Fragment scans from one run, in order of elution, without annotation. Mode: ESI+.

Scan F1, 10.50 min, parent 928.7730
{"moz": [184.0724,289.2526,290.2551,339.2896,340.2928,577.5114,578.5235,579.5253,599.5017,600.5067,601.5115,602.5215,603.5295,604.5386,605.5412,627.5350,628.5381,629.5436,630.5541,631.5573,632.5667,633.5675,654.5530,655.5543,893.7898,910.7987,911.7982,925.8481], "y": [8,3,3,3,3,3,3,3,7,23,30,26,45,37,35,23,72,100,44,52,6,7,2,4,14,3,98,8]}

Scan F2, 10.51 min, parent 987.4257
{"moz": [88.1127,102.1286,103.1292,104.0712,116.1415,184.0692,829.7163,872.6969,900.7302,900.7555,905.7523,928.7913,929.7228,929.7772,987.4261], "y": [10,5,1,1,2,2,1,6,10,1,51,2,4,6,100]}

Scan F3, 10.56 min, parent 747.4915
{"moz": [124.9985,184.0728,185.0770,186.0743,339.2801,605.5253,605.5610,606.5523,606.5958,627.5337,632.5544,632.5754,649.5137,745.1892,747.4957], "y": [2,24,6,1,2,4,3,64,9,7,8,3,38,3,100]}

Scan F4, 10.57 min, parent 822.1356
{"moz": [521.4674,522.4523,522.4714,523.4738,523.5053,547.4720,547.4984,548.4460,548.4711,548.5012,549.4706,549.4946,550.4946,551.4997,551.5186,575.5177,576.5093,577.5259,804.6514], "y": [43,15,12,16,3,6,6,3,53,8,27,85,100,33,8,11,35,11,3]}

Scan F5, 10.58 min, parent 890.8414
{"moz": [574.4916,575.4996,576.5043,577.5117,578.5244,588.5127,589.5143,590.5220,591.5272,592.5382,593.5421,601.5214,602.5161,603.5275,604.5364,605.5404,615.5388,616.5361,617.5447,618.5406,618.5663,619.5598,873.7845,887.9510], "y": [3,14,19,25,4,3,19,55,100,28,27,3,18,37,23,23,5,15,30,6,4,14,16,3]}

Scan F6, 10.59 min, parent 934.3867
{"moz": [74.0977,75.1008,100.1123,102.0936,102.1273,577.5201,613.8941,614.8824,628.9065,629.9193,630.9208,630.9399,917.7867,934.3763], "y": [10,3,3,5,91,2,23,5,4,47,4,5,2,100]}

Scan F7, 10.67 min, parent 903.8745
{"moz": [265.2514,266.2550,339.2891,340.2926,575.5031,576.5060,577.5186,578.5222,601.5179,602.5214,603.5317,604.5353,605.5525,606.1533,606.5484,629.5496,630.5527,631.5652,632.5698,868.7847,886.7933,900.9379], "y": [7,3,6,3,9,16,4,8,25,36,88,100,27,7,35,9,19,3,7,5,40,8]}

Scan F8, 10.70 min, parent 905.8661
{"moz": [59.0617,576.5070,577.5163,578.5190,579.5260,580.5294,601.5162,602.5226,603.5297,604.5364,605.5423,606.5470,607.5577,608.5541,630.5538,631.5594,632.5618,888.7966,902.9299], "y": [3,3,7,11,3,2,2,8,31,70,100,97,14,13,2,8,13,16,4]}

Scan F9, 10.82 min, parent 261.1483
{"moz": [98.9745,140.0004,140.9891,201.0575,201.1120,244.1522,244.1643], "y": [100,11,33,52,13,14,43]}

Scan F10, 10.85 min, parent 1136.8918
{"moz": [412.2546,459.2476,500.2637,502.2881,606.6196,624.6290,652.6662,750.5358,1136.8953], "y": [1,4,1,38,1,2,2,27,100]}

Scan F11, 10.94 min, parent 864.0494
{"moz": [562.5270,563.5355,564.5413,566.5559,577.5165,578.5237,589.5508,590.5577,591.5720,592.5735,603.5347,604.5391,846.7999], "y": [2,55,100,2,9,17,35,70,4,12,4,8,25]}

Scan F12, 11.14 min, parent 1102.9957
{"moz": [521.4658,547.4725,549.4915,551.4873,551.5103,551.5290,573.4893,573.5241,575.5023,577.5137,601.5211,803.7045,805.7344,811.7386,829.6953,829.7339,831.7670,857.7924,963.8447,1085.9578,1085.9984,1102.9972], "y": [1,7,9,2,2,1,6,1,12,8,1,5,1,1,3,13,2,1,1,3,1,100]}

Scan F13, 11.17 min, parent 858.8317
{"moz": [184.0723,265.2558,370.3617,559.5457,561.5550,585.5427,585.5794,587.4998,587.5807,673.6147,717.6708,738.5944,773.5358,841.7960,841.8318,858.8241], "y": [24,1,2,23,53,1,1,1,11,3,2,2,1,9,2,100]}

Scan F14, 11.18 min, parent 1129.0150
{"moz": [547.4794,549.4802,551.4993,573.4856,575.5011,577.5150,599.5076,601.5162,603.5377,605.5593,827.7089,829.7230,829.7726,831.7478,837.7307,855.7410,857.7560,857.7925,1111.9797,1129.0056], "y": [1,2,1,7,11,8,3,6,3,1,1,6,1,1,1,22,3,1,3,100]}

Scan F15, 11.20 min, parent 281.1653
{"moz": [121.0281,122.0304,123.0331,149.0219,150.0254,151.0274,205.0848,206.0873,207.0900,281.1649], "y": [3,4,3,59,87,100,5,8,21,23]}

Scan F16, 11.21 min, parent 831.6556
{"moz": [184.0733,603.5413,633.5993,646.5846,651.6538,669.6554,669.6731,689.6312,690.6482,716.6333,716.6667,730.4827,730.5760,730.5929,733.6241,744.5600,746.4968,768.5274,773.5612,773.6312,793.4913,829.0066], "y": [13,4,5,4,6,5,6,3,100,6,6,5,12,6,5,5,11,4,4,3,5,5]}

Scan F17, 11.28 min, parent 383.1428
{"moz": [301.1405,383.1455], "y": [100,11]}

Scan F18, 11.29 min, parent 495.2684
{"moz": [301.1381,413.2649,420.4109,477.2199,477.2397,478.4786], "y": [6,100,2,3,5,4]}

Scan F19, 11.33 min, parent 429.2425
{"moz": [88.1136,135.0816,137.0938,149.0941,163.1105,165.0892,175.1113,177.0889,177.1264,179.1020,187.1137,191.1058,193.1280,201.1249,203.1484,205.1221,219.1370,233.1502,247.1708,261.1838,303.2298,359.2855,371.1631,373.3141,383.3279,401.3529,411.3701,429.2378], "y": [4,3,4,8,17,75,7,6,3,3,3,8,3,5,3,13,10,3,3,3,5,3,7,6,24,6,5,100]}

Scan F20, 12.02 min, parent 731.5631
{"moz": [184.0714,339.2892,340.2918,392.2921,393.2953,462.2931,463.2977,590.5555,633.5436,713.5726], "y": [57,100,99,53,49,5,5,46,5,14]}

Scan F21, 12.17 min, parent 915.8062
{"moz": [59.0635,184.0668,601.5059,611.8767,616.5281,772.4869,772.5341,782.5748,786.4707,797.5049,808.6063,828.5471,828.5765,830.5947,830.6580,833.5995,833.6370,833.6710,835.6771,855.5766,855.6426,855.7335,855.9152,877.4507,880.7211,898.7651,912.8875,915.8081], "y": [3,1,1,2,1,2,1,1,1,1,1,1,1,1,1,1,3,1,1,3,1,1,1,1,2,1,2,100]}

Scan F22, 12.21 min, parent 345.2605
{"moz": [59.0618,88.1123,104.9922,149.0922,155.0297,180.9754,181.0127,222.9027,226.9987,229.1021,252.0070,262.9796,277.2116,284.9564,285.1666,285.2856,286.9775,295.2263,304.1526,309.2278,309.2449,327.0599,327.2126,327.2475,328.0120,328.0789,328.2083,328.9974], "y": [3,4,8,3,13,4,9,3,8,8,3,39,7,6,100,3,3,7,8,3,12,3,4,13,5,48,14,3]}

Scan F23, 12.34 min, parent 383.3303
{"moz": [301.1408,383.3286], "y": [100,60]}

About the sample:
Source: Mus musculus
Treatment: control diet
Material: sciatic nerve
Time: 24 weeks of age
Strain: C57BL/6
Dataset: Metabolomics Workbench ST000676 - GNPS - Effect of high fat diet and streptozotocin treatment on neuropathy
